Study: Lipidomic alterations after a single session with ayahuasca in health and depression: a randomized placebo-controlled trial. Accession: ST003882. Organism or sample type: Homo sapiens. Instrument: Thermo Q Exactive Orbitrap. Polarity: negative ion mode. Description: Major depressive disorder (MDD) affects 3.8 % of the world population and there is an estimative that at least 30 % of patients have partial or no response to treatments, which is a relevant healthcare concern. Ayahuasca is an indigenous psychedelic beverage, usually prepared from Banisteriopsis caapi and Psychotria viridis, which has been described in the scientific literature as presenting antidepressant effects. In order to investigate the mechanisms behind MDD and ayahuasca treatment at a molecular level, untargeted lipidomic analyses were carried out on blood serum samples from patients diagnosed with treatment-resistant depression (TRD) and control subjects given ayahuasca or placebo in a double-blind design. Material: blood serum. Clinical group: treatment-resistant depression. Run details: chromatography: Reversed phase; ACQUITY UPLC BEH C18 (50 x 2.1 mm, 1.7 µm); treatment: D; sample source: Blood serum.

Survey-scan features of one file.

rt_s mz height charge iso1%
4 240.0590 9.6e4 - -
4 417.3219 6.7e4 - -
5 313.2385 8.2e4 - -
6 208.9263 1.8e5 - -
6 233.0664 9.8e4 - -
6 169.1234 6.6e4 - -
7 145.0869 8.4e4 - -
7 272.9222 6.6e4 - -
8 210.9210 1.3e5 - -
8 208.9487 9.6e4 - -
8 330.8417 9.5e4 - -
8 108.9965 9.3e4 - -
8 289.0925 8.1e4 - -
8 199.0068 7.6e4 - -
8 136.8916 7.4e4 - -
8 138.9705 1.1e5 - -
8 325.3109 9.0e4 - -
8 113.0608 8.7e4 - -
8 118.0410 7.1e4 - -
8 158.9116 6.8e4 - -
9 340.9304 3.2e5 - -
9 563.1107 2.2e5 - -
9 418.9073 1.9e5 - -
9 216.9093 1.7e5 - -
9 579.5349 1.3e5 - -
9 262.9532 1.3e5 - -
9 490.9574 1.1e5 - -
9 465.4309 1.1e5 - -
9 275.0774 9.4e4 - -
9 339.3263 8.6e4 - -
9 257.2121 7.8e4 - -
9 231.1236 7.3e4 - -
9 655.1041 6.8e4 - -
10 191.0197 2.3e5 - -
10 174.9374 1.7e5 - -
10 127.8973 1.4e5 - -
10 229.1444 1.1e5 - -
10 500.1510 9.5e4 - -
10 255.0876 8.1e4 - -
10 203.0194 8.0e4 - -
11 221.8004 1.6e5 - -
11 117.0193 8.8e4 - -
11 147.9464 7.8e4 - -
11 412.8404 1.4e5 - -
11 504.8570 1.0e5 - -
11 454.9811 9.4e4 - -
11 225.7959 8.6e4 - -
11 339.2899 7.2e4 - -
12 214.8326 1.2e5 - -
12 311.2953 1.0e5 - -
12 532.8876 8.3e4 - -
13 172.9499 1.1e5 - -
13 331.1761 1.1e5 - -
13 209.9383 9.7e4 - -
13 197.1184 7.6e4 - -
13 209.0173 6.7e4 - -
13 212.8347 1.2e5 - -
13 334.8634 1.1e5 - -
13 139.0230 9.3e4 - -
13 154.9187 8.8e4 - -
13 116.9344 8.3e4 - -
13 301.1654 7.4e4 - -
13 211.9369 6.6e4 - -
14 286.8986 1.6e5 - -
14 600.8181 1.2e5 - -
15 125.9001 1.9e5 - -
15 147.9465 7.1e4 - -
15 261.1342 6.9e4 - -
16 197.0818 7.8e4 - -
16 410.8351 7.4e4 - -
16 143.0349 6.7e4 - -
16 214.9685 1.2e5 - -
17 142.0120 7.4e4 - -
17 310.9563 7.2e4 - -
18 450.8432 1.6e5 - -
18 113.0244 9.1e4 - -
18 294.1793 8.8e4 - -
18 223.0283 7.9e4 - -
18 387.2020 7.4e4 - -
19 510.8096 2.6e5 - -
19 274.8795 2.4e5 - -
19 202.0262 8.2e4 - -
19 257.1760 6.9e4 - -
19 136.9358 1.3e5 - -
19 240.0590 1.1e5 - -
19 131.0713 9.3e4 - -
19 410.8168 8.9e4 - -
19 215.1651 7.7e4 - -
20 490.8512 3.1e5 - -
20 426.8524 2.9e5 1 35
20 272.8833 2.5e5 - -
20 445.8626 2.5e5 - -
20 413.8733 2.2e5 - -
20 449.8455 2.2e5 - -
20 629.7457 1.6e5 - -
20 360.9484 1.4e5 - -
20 232.9359 1.3e5 - -
20 172.9650 1.2e5 - -
20 431.9909 1.0e5 - -
20 388.8791 9.4e4 - -
